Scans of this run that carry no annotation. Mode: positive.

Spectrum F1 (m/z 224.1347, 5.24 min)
Ion m/z | Intensity
---: | ---:
53.040 | 1.86
58.067 | 12.21
60.083 | 6.29
77.041 | 2.52
79.056 | 23.62
91.057 | 18.65
93.073 | 60.55
95.052 | 3.98
103.057 | 3.59
105.048 | 2.81
113.967 | 4.31
114.952 | 1.86
119.053 | 7.17
121.068 | 20.89
124.079 | 3.73
128.967 | 1.22
139.919 | 1.35
141.962 | 3.45
155.979 | 3.88
159.973 | 3.50
165.059 | 38.84
177.961 | 1.84
197.786 | 1.25
200.978 | 2.59
224.134 | 100.00

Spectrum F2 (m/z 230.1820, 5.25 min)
Ion m/z | Intensity
---: | ---:
55.056 | 8.87
57.072 | 6.24
61.068 | 3.13
67.056 | 6.03
69.072 | 15.77
72.083 | 3.08
81.072 | 11.35
83.088 | 19.13
93.073 | 9.95
95.088 | 5.47
97.068 | 7.02
107.089 | 10.34
109.105 | 4.75
121.105 | 4.60
149.137 | 14.12
166.164 | 14.34
167.148 | 8.34
184.176 | 4.88
212.170 | 100.00

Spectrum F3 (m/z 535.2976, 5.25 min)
Ion m/z | Intensity
---: | ---:
56.051 | 4.31
67.056 | 2.07
69.072 | 2.02
81.072 | 3.27
82.067 | 6.19
84.083 | 100.00
105.073 | 2.04
126.026 | 11.26
128.021 | 4.12
128.074 | 5.74
150.059 | 3.30
161.101 | 3.40
175.117 | 3.68
185.101 | 2.51
203.112 | 36.62
215.124 | 3.54
259.116 | 2.37
277.126 | 3.19
333.122 | 2.45
343.175 | 2.11
406.212 | 2.02
463.284 | 2.82
464.283 | 2.52
467.230 | 3.54
481.294 | 5.63
482.294 | 4.99
535.295 | 14.87

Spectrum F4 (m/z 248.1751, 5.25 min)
Ion m/z | Intensity
---: | ---:
55.056 | 8.01
57.035 | 6.35
57.072 | 6.36
61.013 | 24.24
69.072 | 44.07
79.057 | 7.88
81.072 | 11.35
83.088 | 11.84
87.950 | 5.41
93.072 | 10.93
95.088 | 14.59
97.068 | 15.41
107.089 | 15.92
111.084 | 10.28
111.120 | 7.17
122.903 | 5.02
135.120 | 49.19
144.886 | 5.07
153.132 | 46.92
171.143 | 9.70
174.889 | 5.04
184.151 | 5.74
231.148 | 100.00

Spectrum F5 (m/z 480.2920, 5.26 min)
Ion m/z | Intensity
---: | ---:
67.056 | 7.14
81.072 | 9.05
91.057 | 5.75
93.073 | 8.51
95.088 | 9.22
105.073 | 11.87
107.088 | 7.37
108.014 | 6.52
119.089 | 10.09
121.105 | 6.16
126.026 | 100.00
131.089 | 5.30
133.105 | 8.32
135.121 | 5.15
145.105 | 7.44
147.121 | 10.02
157.106 | 6.13
159.122 | 16.71
161.137 | 9.59
199.153 | 7.14
209.138 | 5.36
213.170 | 5.44
227.186 | 5.05
319.252 | 5.29
337.261 | 20.58
355.273 | 10.66
462.280 | 34.23
480.290 | 18.09

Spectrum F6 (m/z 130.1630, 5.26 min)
Ion m/z | Intensity
---: | ---:
52.927 | 1.51
57.072 | 8.46
74.026 | 10.17
74.098 | 14.45
78.001 | 2.78
84.083 | 5.35
85.067 | 2.13
86.099 | 2.09
87.007 | 11.12
88.115 | 51.03
103.955 | 1.79
113.967 | 2.08
130.163 | 100.00

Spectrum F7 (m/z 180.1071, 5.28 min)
Ion m/z | Intensity
---: | ---:
65.922 | 2.30
65.999 | 2.42
68.019 | 2.35
107.076 | 3.70
120.084 | 39.72
121.092 | 20.87
162.096 | 9.30
180.107 | 100.00

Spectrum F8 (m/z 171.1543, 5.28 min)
Ion m/z | Intensity
---: | ---:
55.056 | 25.71
72.046 | 91.75
83.088 | 29.79
89.073 | 95.90
89.942 | 5.31
93.073 | 4.87
95.088 | 3.23
100.115 | 9.94
107.089 | 7.37
107.953 | 4.86
109.104 | 11.72
111.084 | 13.82
125.099 | 6.51
130.970 | 6.38
148.981 | 10.79
171.154 | 100.00

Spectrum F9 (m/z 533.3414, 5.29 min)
Ion m/z | Intensity
---: | ---:
81.072 | 8.14
93.073 | 7.46
95.088 | 8.13
105.073 | 9.40
107.089 | 8.26
108.014 | 6.74
109.104 | 4.43
119.089 | 6.60
121.105 | 5.69
126.026 | 100.00
131.090 | 5.86
133.105 | 6.04
143.090 | 4.34
145.105 | 6.08
147.121 | 9.09
157.106 | 5.68
159.121 | 15.01
161.137 | 8.08
173.137 | 4.95
199.154 | 6.46
208.070 | 4.48
213.170 | 6.36
319.251 | 6.40
337.262 | 15.44
355.272 | 8.80
462.280 | 38.43
480.291 | 72.51
498.302 | 7.86

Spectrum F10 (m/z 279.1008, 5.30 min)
Ion m/z | Intensity
---: | ---:
57.072 | 2.84
65.041 | 2.67
91.057 | 3.58
92.052 | 5.59
105.073 | 2.46
108.047 | 7.54
122.075 | 2.84
124.091 | 10.06
149.028 | 48.39
156.016 | 3.58
169.876 | 2.19
173.056 | 4.77
201.052 | 27.66
204.049 | 9.72
219.063 | 35.08
234.141 | 2.28
279.101 | 100.00

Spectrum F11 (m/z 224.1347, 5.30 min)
Ion m/z | Intensity
---: | ---:
53.040 | 2.06
58.067 | 14.28
60.083 | 7.86
72.939 | 1.34
77.041 | 3.21
79.056 | 22.63
91.057 | 19.60
93.073 | 62.94
95.052 | 3.04
97.972 | 2.08
103.057 | 2.44
105.048 | 3.64
113.967 | 4.40
119.053 | 7.29
121.068 | 25.49
151.197 | 1.27
155.979 | 2.33
159.974 | 2.88
165.059 | 34.89
177.866 | 1.42
177.962 | 1.36
200.978 | 1.60
202.204 | 1.71
224.134 | 100.00

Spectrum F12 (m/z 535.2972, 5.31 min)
Ion m/z | Intensity
---: | ---:
55.056 | 2.30
56.051 | 3.87
69.072 | 2.29
81.072 | 2.28
82.067 | 5.64
84.083 | 100.00
119.089 | 2.31
126.026 | 7.75
128.021 | 2.77
128.074 | 5.06
150.059 | 3.74
157.106 | 2.10
161.101 | 3.31
175.117 | 3.69
185.101 | 2.35
203.112 | 40.84
215.124 | 2.96
259.116 | 2.26
277.126 | 4.37
321.121 | 2.25
333.120 | 2.71
343.175 | 3.39
463.281 | 2.61
467.230 | 4.55
481.295 | 4.21
482.292 | 4.50
535.295 | 17.75

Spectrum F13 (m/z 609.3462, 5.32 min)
Ion m/z | Intensity
---: | ---:
96.084 | 4.37
121.092 | 4.31
124.079 | 23.46
136.079 | 4.05
138.095 | 7.06
164.075 | 7.21
180.107 | 100.00
301.162 | 3.63
303.179 | 44.24
317.158 | 5.25
359.170 | 3.84
466.245 | 16.87
484.259 | 4.08
513.047 | 3.91
591.333 | 11.57

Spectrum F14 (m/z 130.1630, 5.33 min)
Ion m/z | Intensity
---: | ---:
57.072 | 6.37
74.026 | 8.21
74.098 | 10.74
78.001 | 4.00
84.047 | 2.90
84.083 | 2.96
85.067 | 3.13
85.874 | 1.65
87.007 | 16.92
88.115 | 49.95
95.875 | 1.99
113.967 | 3.62
130.163 | 100.00

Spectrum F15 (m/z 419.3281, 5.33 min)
Ion m/z | Intensity
---: | ---:
57.072 | 54.00
65.066 | 5.41
71.088 | 100.00
85.104 | 50.15
121.032 | 5.54
121.911 | 4.72
127.152 | 5.25
149.028 | 97.71
345.762 | 5.80

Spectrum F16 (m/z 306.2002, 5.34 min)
Ion m/z | Intensity
---: | ---:
55.056 | 3.58
57.035 | 7.34
59.051 | 10.39
67.056 | 10.93
69.072 | 9.32
71.051 | 5.22
77.994 | 2.73
79.056 | 7.03
81.072 | 4.67
95.052 | 5.88
97.068 | 22.92
98.039 | 6.23
99.047 | 4.29
101.062 | 11.86
111.084 | 10.34
113.063 | 100.00
143.864 | 3.20
180.107 | 21.44
181.111 | 20.40
224.170 | 3.38

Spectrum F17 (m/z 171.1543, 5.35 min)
Ion m/z | Intensity
---: | ---:
55.056 | 25.07
67.056 | 4.36
72.046 | 100.00
72.939 | 3.07
83.088 | 32.59
83.113 | 3.12
89.073 | 97.02
89.095 | 3.03
89.942 | 5.61
93.072 | 5.64
95.088 | 5.13
100.115 | 4.30
107.089 | 5.36
109.104 | 10.80
111.083 | 10.71
125.100 | 6.06
130.971 | 4.45
148.981 | 9.29
171.154 | 98.29

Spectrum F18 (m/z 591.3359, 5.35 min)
Ion m/z | Intensity
---: | ---:
115.118 | 2.38
126.025 | 3.85
136.080 | 21.33
157.987 | 2.67
164.075 | 14.88
180.107 | 5.25
211.129 | 6.15
225.145 | 5.32
284.161 | 3.35
343.174 | 100.00
467.255 | 3.79
591.334 | 44.24

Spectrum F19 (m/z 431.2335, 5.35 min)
Ion m/z | Intensity
---: | ---:
67.056 | 2.17
69.072 | 5.06
81.072 | 4.32
88.078 | 2.81
91.056 | 2.24
93.073 | 3.77
95.088 | 9.38
100.111 | 2.64
107.088 | 2.25
109.105 | 3.46
121.105 | 2.62
123.084 | 10.37
123.120 | 3.04
126.026 | 34.35
151.080 | 100.00
169.105 | 2.52
177.096 | 7.29
191.112 | 16.27
264.134 | 5.71
271.176 | 5.30
276.133 | 6.48
287.206 | 2.26
289.187 | 10.84
396.194 | 7.32
414.205 | 21.31

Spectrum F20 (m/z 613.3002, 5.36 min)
Ion m/z | Intensity
---: | ---:
81.072 | 9.94
93.073 | 8.05
95.088 | 8.66
105.073 | 11.77
107.089 | 10.25
119.089 | 9.18
126.026 | 70.26
131.089 | 8.84
133.105 | 8.08
145.105 | 9.15
157.106 | 12.33
159.121 | 16.58
171.122 | 9.06
183.122 | 7.56
185.138 | 9.74
199.154 | 13.44
208.069 | 14.05
209.138 | 26.46
211.154 | 6.86
213.170 | 11.03
227.150 | 17.32
227.185 | 8.45
319.251 | 21.25
337.261 | 33.08
462.280 | 100.00
480.291 | 57.28
498.302 | 41.41
516.313 | 16.58

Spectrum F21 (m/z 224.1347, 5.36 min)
Ion m/z | Intensity
---: | ---:
58.067 | 16.66
60.083 | 9.97
77.041 | 2.82
79.056 | 24.76
91.057 | 18.05
93.073 | 72.31
95.052 | 5.98
96.940 | 1.62
103.057 | 3.30
105.047 | 2.37
113.967 | 5.35
119.052 | 7.88
121.068 | 20.95
141.963 | 3.23
155.981 | 1.73
156.987 | 1.48
159.974 | 4.21
165.059 | 39.53
200.978 | 1.93
224.134 | 100.00

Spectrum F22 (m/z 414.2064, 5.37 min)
Ion m/z | Intensity
---: | ---:
67.056 | 3.28
69.072 | 5.66
81.072 | 3.49
95.088 | 7.71
123.084 | 9.59
123.120 | 3.10
126.026 | 33.94
151.080 | 100.00
177.096 | 4.67
191.112 | 17.52
203.112 | 2.19
264.134 | 4.96
271.176 | 7.87
276.134 | 4.84
289.188 | 11.22
414.204 | 4.72

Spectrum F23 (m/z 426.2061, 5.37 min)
Ion m/z | Intensity
---: | ---:
55.056 | 6.07
59.918 | 2.97
67.056 | 5.68
95.088 | 5.36
97.104 | 4.56
105.073 | 3.02
107.089 | 4.49
109.068 | 4.54
109.104 | 6.02
121.104 | 4.10
125.100 | 3.66
126.025 | 11.94
137.100 | 11.24
149.100 | 8.39
165.096 | 100.00
175.078 | 4.07
175.117 | 4.20
177.097 | 7.30
189.097 | 8.32
203.112 | 22.92
205.129 | 6.54
208.069 | 6.90
225.038 | 3.18
273.191 | 5.34
283.177 | 10.04
301.189 | 27.17
408.193 | 3.54
426.206 | 26.93

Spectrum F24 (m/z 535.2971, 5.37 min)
Ion m/z | Intensity
---: | ---:
56.051 | 4.74
67.056 | 2.44
69.072 | 2.85
81.072 | 3.74
82.067 | 5.11
84.083 | 100.00
93.073 | 2.44
105.073 | 2.56
119.089 | 2.36
126.026 | 14.71
128.022 | 4.81
128.074 | 4.27
145.106 | 2.26
150.059 | 2.45
161.101 | 3.84
175.117 | 3.47
185.101 | 2.89
203.112 | 36.45
215.125 | 3.48
259.176 | 2.64
277.126 | 3.44
343.173 | 2.42
463.282 | 3.99
464.281 | 3.83
467.231 | 6.03
481.296 | 7.37
482.292 | 7.56
535.295 | 15.64

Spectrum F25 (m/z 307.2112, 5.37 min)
Ion m/z | Intensity
---: | ---:
55.056 | 8.65
83.088 | 12.81
108.084 | 2.91
110.100 | 2.13
113.063 | 4.48
114.066 | 2.57
119.089 | 3.18
122.100 | 83.20
126.095 | 10.80
136.116 | 2.96
164.112 | 15.34
182.123 | 100.00
247.188 | 19.10
289.199 | 4.06
307.211 | 21.34

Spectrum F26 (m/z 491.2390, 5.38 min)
Ion m/z | Intensity
---: | ---:
67.056 | 4.53
69.072 | 3.70
70.031 | 7.35
74.008 | 3.26
79.056 | 5.27
81.072 | 5.76
85.013 | 3.29
88.042 | 100.00
91.057 | 7.95
93.073 | 4.63
95.088 | 3.56
105.073 | 8.59
107.089 | 2.02
117.073 | 2.32
119.089 | 7.38
120.015 | 6.60
122.030 | 3.71
133.105 | 4.69
154.004 | 4.13
189.169 | 4.44
221.141 | 2.01
281.164 | 2.84
313.136 | 2.21
370.214 | 2.14
402.188 | 27.10
491.238 | 22.81

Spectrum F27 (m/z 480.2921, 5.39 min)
Ion m/z | Intensity
---: | ---:
67.057 | 4.46
81.072 | 10.19
85.067 | 5.17
93.073 | 7.67
95.088 | 12.54
105.073 | 12.12
107.089 | 8.66
108.015 | 9.48
109.104 | 4.70
119.089 | 10.24
121.105 | 4.84
126.026 | 100.00
131.089 | 4.42
133.105 | 8.31
145.106 | 4.57
147.121 | 8.10
157.106 | 7.10
159.122 | 17.19
161.137 | 10.77
171.121 | 5.20
173.137 | 6.90
208.068 | 4.94
213.171 | 5.33
319.250 | 10.42
337.262 | 19.63
355.273 | 7.54
462.279 | 39.77
480.294 | 16.91

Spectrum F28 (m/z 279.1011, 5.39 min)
Ion m/z | Intensity
---: | ---:
57.072 | 2.64
62.886 | 1.90
91.057 | 6.71
92.052 | 5.12
105.073 | 4.54
108.047 | 5.52
117.073 | 2.78
121.032 | 2.80
124.091 | 9.70
149.028 | 48.83
151.073 | 2.18
156.016 | 4.50
173.057 | 3.49
201.052 | 22.33
204.049 | 9.03
219.063 | 36.94
279.101 | 100.00

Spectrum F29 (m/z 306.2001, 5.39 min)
Ion m/z | Intensity
---: | ---:
53.998 | 4.38
55.056 | 6.41
57.035 | 6.23
57.894 | 4.30
67.056 | 8.19
69.072 | 8.19
97.068 | 23.74
98.039 | 7.07
99.047 | 8.18
101.063 | 14.06
111.084 | 11.74
113.063 | 100.00
121.869 | 5.32
157.136 | 5.51
180.106 | 5.91
225.999 | 6.02
243.081 | 5.39
299.984 | 5.82

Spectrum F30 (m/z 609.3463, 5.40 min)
Ion m/z | Intensity
---: | ---:
96.084 | 2.93
120.084 | 3.49
121.092 | 3.78
124.079 | 23.62
136.080 | 2.74
138.096 | 6.05
162.096 | 2.64
164.075 | 9.07
180.107 | 100.00
182.086 | 3.45
287.147 | 3.29
303.179 | 44.80
317.159 | 2.77
466.246 | 3.63
484.258 | 10.78
574.293 | 2.35
591.331 | 4.20

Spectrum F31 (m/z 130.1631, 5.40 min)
Ion m/z | Intensity
---: | ---:
57.072 | 8.54
60.046 | 1.54
74.026 | 12.55
74.099 | 10.03
78.001 | 2.65
84.047 | 2.63
84.083 | 3.26
85.067 | 1.82
87.007 | 18.49
88.115 | 55.71
113.967 | 4.23
120.932 | 1.83
130.163 | 100.00

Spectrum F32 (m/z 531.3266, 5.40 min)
Ion m/z | Intensity
---: | ---:
55.056 | 8.39
81.072 | 12.07
85.067 | 9.07
95.088 | 8.70
105.073 | 9.18
119.089 | 15.75
126.026 | 100.00
133.105 | 7.31
143.090 | 6.95
157.106 | 9.34
180.107 | 15.33
183.123 | 6.95
197.137 | 6.36
208.070 | 16.19
209.140 | 6.36
225.169 | 7.71
227.150 | 9.59
317.235 | 12.19
335.247 | 21.09
338.244 | 8.30
340.274 | 6.13
353.258 | 8.01
354.956 | 7.16
460.268 | 32.10
478.275 | 75.88
479.217 | 6.67
496.286 | 40.92
514.297 | 12.76

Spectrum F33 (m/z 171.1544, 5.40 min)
Ion m/z | Intensity
---: | ---:
55.056 | 24.77
57.924 | 2.70
72.047 | 99.37
83.088 | 30.13
85.068 | 3.83
89.074 | 94.73
89.942 | 7.12
100.115 | 2.91
107.089 | 5.28
107.953 | 4.21
111.084 | 11.35
113.063 | 5.45
115.904 | 3.13
125.100 | 5.13
130.970 | 6.57
148.981 | 6.32
171.154 | 100.00

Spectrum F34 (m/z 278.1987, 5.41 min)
Ion m/z | Intensity
---: | ---:
55.056 | 1.14
58.067 | 4.67
84.083 | 10.13
91.057 | 50.39
97.067 | 3.03
105.073 | 39.55
115.058 | 2.41
117.073 | 36.79
129.074 | 5.46
141.074 | 1.75
153.074 | 1.40
155.090 | 10.95
178.083 | 4.80
179.091 | 4.46
191.091 | 22.49
193.107 | 2.29
203.092 | 4.77
204.099 | 4.49
205.106 | 7.56
207.778 | 1.36
218.116 | 11.29
233.139 | 26.44
278.198 | 100.00

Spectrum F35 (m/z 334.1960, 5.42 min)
Ion m/z | Intensity
---: | ---:
55.056 | 14.88
57.035 | 21.40
59.051 | 22.30
67.056 | 15.44
69.072 | 31.79
73.067 | 12.24
79.056 | 18.60
81.072 | 18.70
85.031 | 9.46
91.057 | 34.30
93.073 | 12.68
95.052 | 10.96
95.088 | 25.95
97.068 | 100.00
99.047 | 24.19
101.063 | 33.37
109.068 | 19.06
111.047 | 23.45
111.083 | 21.04
113.063 | 58.50
115.079 | 23.07
123.084 | 24.32
125.063 | 8.28
131.074 | 18.44
137.100 | 13.05
149.064 | 12.72
169.091 | 16.93
334.193 | 10.65

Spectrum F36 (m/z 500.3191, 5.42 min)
Ion m/z | Intensity
---: | ---:
55.056 | 7.15
67.056 | 8.42
79.056 | 8.78
81.072 | 24.57
91.057 | 6.11
93.072 | 15.99
95.089 | 19.34
105.073 | 15.61
107.088 | 23.73
109.104 | 11.08
119.089 | 13.12
121.105 | 9.61
126.026 | 62.65
133.105 | 12.54
135.121 | 13.75
145.106 | 9.72
147.121 | 14.86
149.138 | 7.38
159.121 | 9.19
161.137 | 14.51
173.137 | 6.84
175.153 | 6.16
201.169 | 13.35
208.070 | 10.37
215.186 | 5.78
339.278 | 18.44
464.296 | 100.00
482.303 | 8.36

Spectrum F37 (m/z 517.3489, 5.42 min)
Ion m/z | Intensity
---: | ---:
67.056 | 7.72
81.072 | 23.73
91.057 | 7.34
93.073 | 17.19
95.088 | 17.64
105.073 | 11.74
107.088 | 16.41
108.014 | 6.47
109.104 | 6.72
119.089 | 13.71
121.105 | 11.19
126.026 | 95.36
133.105 | 17.05
135.121 | 12.32
145.105 | 12.10
147.121 | 14.53
149.137 | 6.23
159.121 | 12.07
161.137 | 16.53
175.153 | 9.53
201.170 | 9.01
208.070 | 8.36
338.265 | 7.31
339.278 | 10.81
463.284 | 13.51
464.296 | 100.00
481.292 | 10.88
482.305 | 6.96

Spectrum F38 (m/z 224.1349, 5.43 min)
Ion m/z | Intensity
---: | ---:
53.040 | 1.85
58.067 | 12.88
60.083 | 6.92
72.939 | 1.47
73.066 | 1.21
77.041 | 2.01
79.056 | 22.12
91.057 | 16.46
93.073 | 59.77
95.052 | 4.91
103.057 | 2.21
105.048 | 3.70
108.067 | 1.25
113.967 | 5.45
119.053 | 8.45
121.068 | 23.94
141.962 | 1.89
155.979 | 2.09
156.987 | 1.84
159.974 | 1.66
165.059 | 35.55
200.979 | 2.45
224.134 | 100.00

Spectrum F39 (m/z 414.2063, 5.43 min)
Ion m/z | Intensity
---: | ---:
55.056 | 2.37
67.056 | 3.43
69.072 | 7.71
81.073 | 3.04
93.072 | 2.62
95.088 | 12.27
97.105 | 2.25
108.014 | 3.70
109.105 | 2.36
123.084 | 9.58
123.120 | 5.63
126.026 | 37.99
135.084 | 2.84
151.080 | 100.00
170.974 | 2.33
173.101 | 3.60
177.097 | 4.86
191.112 | 18.98
203.111 | 3.03
253.167 | 2.38
264.134 | 6.30
271.177 | 9.30
276.135 | 2.19
289.188 | 11.94
295.777 | 2.29
350.655 | 2.19
370.404 | 2.45
414.206 | 3.73

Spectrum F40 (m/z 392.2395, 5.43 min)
Ion m/z | Intensity
---: | ---:
55.056 | 26.83
57.035 | 22.88
59.051 | 14.55
67.056 | 18.14
69.072 | 23.49
71.051 | 9.38
79.056 | 16.59
81.072 | 27.56
93.072 | 17.58
95.088 | 32.45
97.068 | 100.00
99.047 | 46.19
99.083 | 14.26
101.063 | 38.79
107.089 | 11.85
109.068 | 54.25
109.104 | 9.55
111.047 | 13.72
111.083 | 19.57
113.063 | 71.00
115.079 | 29.10
119.089 | 12.98
121.105 | 13.88
123.084 | 48.58
131.074 | 22.92
135.121 | 13.55
137.100 | 15.47
169.090 | 29.15

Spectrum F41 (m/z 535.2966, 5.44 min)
Ion m/z | Intensity
---: | ---:
81.072 | 12.32
84.083 | 60.79
93.073 | 10.27
95.088 | 14.92
105.073 | 11.55
107.088 | 14.86
108.014 | 10.60
119.089 | 17.59
126.025 | 100.00
127.029 | 11.77
128.021 | 44.63
133.105 | 9.45
143.090 | 10.05
145.105 | 10.37
147.121 | 10.61
159.121 | 16.31
199.154 | 12.22
203.113 | 30.18
208.070 | 10.11
209.138 | 10.61
337.262 | 14.01
338.265 | 11.38
463.285 | 36.40
464.281 | 40.94
481.294 | 53.66
482.292 | 57.76
500.301 | 8.40
535.292 | 14.31

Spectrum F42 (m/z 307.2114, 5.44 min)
Ion m/z | Intensity
---: | ---:
55.056 | 12.73
63.009 | 2.67
83.088 | 11.82
105.072 | 3.11
113.063 | 2.70
122.100 | 73.58
126.095 | 7.61
164.111 | 15.21
179.191 | 2.67
182.123 | 100.00
208.246 | 3.02
247.188 | 16.80
289.192 | 3.38
307.211 | 24.79

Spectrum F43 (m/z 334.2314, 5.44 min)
Ion m/z | Intensity
---: | ---:
55.056 | 16.54
57.035 | 22.07
59.051 | 20.24
67.056 | 10.19
69.072 | 31.74
71.051 | 10.01
73.067 | 11.68
79.056 | 23.10
81.072 | 17.55
85.067 | 10.01
91.057 | 13.82
93.073 | 9.74
95.052 | 7.25
95.088 | 32.45
97.068 | 100.00
99.047 | 16.25
99.083 | 7.29
101.063 | 45.83
109.068 | 26.59
111.047 | 12.51
111.084 | 14.94
113.063 | 46.07
115.078 | 15.25
123.084 | 16.17
131.074 | 26.05
137.100 | 8.44
149.064 | 14.62
169.090 | 15.88

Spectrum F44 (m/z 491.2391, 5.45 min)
Ion m/z | Intensity
---: | ---:
67.056 | 4.50
69.072 | 3.56
70.031 | 7.07
74.008 | 3.53
79.056 | 6.43
81.072 | 5.66
85.013 | 2.30
88.042 | 100.00
91.057 | 8.34
93.073 | 5.02
95.088 | 4.06
97.013 | 2.22
105.073 | 9.06
107.088 | 3.53
117.073 | 2.49
119.089 | 7.82
120.015 | 6.96
121.105 | 2.15
122.030 | 3.17
133.105 | 4.90
154.003 | 4.19
189.169 | 4.03
402.188 | 28.93
491.238 | 22.39

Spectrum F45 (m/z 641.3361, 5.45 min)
Ion m/z | Intensity
---: | ---:
55.056 | 11.98
56.051 | 11.76
83.088 | 16.53
84.047 | 18.13
106.068 | 20.89
108.084 | 27.61
112.043 | 63.18
124.079 | 28.00
126.095 | 22.09
138.095 | 11.10
148.080 | 71.53
150.096 | 38.33
162.096 | 17.43
166.091 | 100.00
180.107 | 23.90
231.156 | 13.66
273.167 | 25.39
275.183 | 12.38
287.111 | 26.76
288.117 | 12.19
303.178 | 12.01
305.122 | 69.29
398.219 | 12.95
412.198 | 27.49
430.209 | 67.09
432.221 | 32.42
498.240 | 18.30
641.335 | 79.54

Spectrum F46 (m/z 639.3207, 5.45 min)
Ion m/z | Intensity
---: | ---:
56.051 | 6.39
84.047 | 12.19
106.068 | 23.03
108.084 | 5.24
112.042 | 49.44
124.079 | 34.25
138.095 | 5.53
148.080 | 59.42
164.075 | 6.99
164.112 | 5.19
166.091 | 100.00
210.117 | 12.62
231.156 | 9.20
243.120 | 6.30
259.115 | 12.41
273.167 | 22.88
277.127 | 5.43
287.110 | 23.61
287.147 | 14.03
288.120 | 7.12
291.179 | 6.67
305.123 | 64.40
305.158 | 10.48
412.198 | 27.22
430.209 | 76.90
484.222 | 8.43
621.308 | 7.43
639.319 | 18.81

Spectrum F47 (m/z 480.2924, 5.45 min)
Ion m/z | Intensity
---: | ---:
55.056 | 6.99
67.056 | 7.64
81.072 | 11.67
85.067 | 6.48
93.073 | 13.85
95.088 | 11.52
105.073 | 15.70
107.089 | 14.09
108.015 | 7.20
109.104 | 6.68
119.089 | 9.16
121.104 | 9.83
126.026 | 100.00
133.105 | 12.25
143.090 | 8.99
145.105 | 12.08
147.121 | 8.81
157.106 | 7.01
159.121 | 18.90
161.137 | 8.30
185.138 | 7.16
199.154 | 8.95
209.138 | 7.65
211.155 | 8.28
319.251 | 12.34
337.262 | 30.13
462.279 | 46.56
480.293 | 19.35

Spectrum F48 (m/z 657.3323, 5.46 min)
Ion m/z | Intensity
---: | ---:
86.903 | 3.45
120.084 | 8.50
121.092 | 3.69
124.079 | 20.30
138.095 | 8.62
162.096 | 8.75
166.090 | 3.33
180.107 | 100.00
184.797 | 3.26
201.090 | 3.12
206.087 | 3.34
216.108 | 11.41
244.104 | 3.51
262.115 | 5.05
280.127 | 4.45
303.178 | 44.73
308.121 | 22.28
414.213 | 9.38
472.225 | 4.23
532.246 | 14.28
554.032 | 3.63

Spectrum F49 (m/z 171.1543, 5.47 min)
Ion m/z | Intensity
---: | ---:
55.056 | 24.44
57.035 | 4.81
65.906 | 3.06
72.046 | 100.00
83.088 | 27.32
89.074 | 87.70
89.943 | 3.65
93.073 | 3.73
100.115 | 5.48
104.009 | 2.95
109.104 | 3.81
111.084 | 6.76
113.063 | 9.19
130.971 | 5.18
148.981 | 7.84
153.095 | 3.39
171.154 | 93.85

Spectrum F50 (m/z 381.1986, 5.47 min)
Ion m/z | Intensity
---: | ---:
55.056 | 2.82
57.072 | 7.67
67.056 | 8.22
69.072 | 4.12
79.056 | 5.64
81.072 | 8.02
85.013 | 11.74
85.104 | 11.02
87.029 | 3.78
93.073 | 5.87
95.088 | 10.36
99.029 | 6.88
107.088 | 2.87
108.014 | 3.49
109.104 | 4.11
113.045 | 4.44
126.026 | 67.29
127.025 | 2.90
135.121 | 4.84
161.137 | 3.10
168.038 | 8.89
169.109 | 100.00
183.125 | 5.53
211.121 | 18.15
252.040 | 3.15
304.166 | 7.32
336.139 | 43.26
381.199 | 14.77

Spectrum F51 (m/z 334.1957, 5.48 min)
Ion m/z | Intensity
---: | ---:
55.056 | 18.48
57.035 | 21.84
59.051 | 19.36
67.056 | 10.19
69.072 | 33.76
71.051 | 8.37
73.067 | 10.14
79.056 | 23.69
81.072 | 15.99
85.067 | 11.99
91.057 | 8.32
93.073 | 8.95
95.088 | 27.29
97.068 | 100.00
99.047 | 18.65
101.063 | 42.55
109.068 | 30.08
111.047 | 15.31
111.084 | 17.59
113.063 | 42.33
115.079 | 20.25
123.084 | 15.98
131.074 | 29.15
137.100 | 7.46
141.095 | 7.62
149.064 | 15.67
169.091 | 14.32
334.195 | 8.94

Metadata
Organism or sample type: Mus musculus
Mass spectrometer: Q Exactive
Dataset: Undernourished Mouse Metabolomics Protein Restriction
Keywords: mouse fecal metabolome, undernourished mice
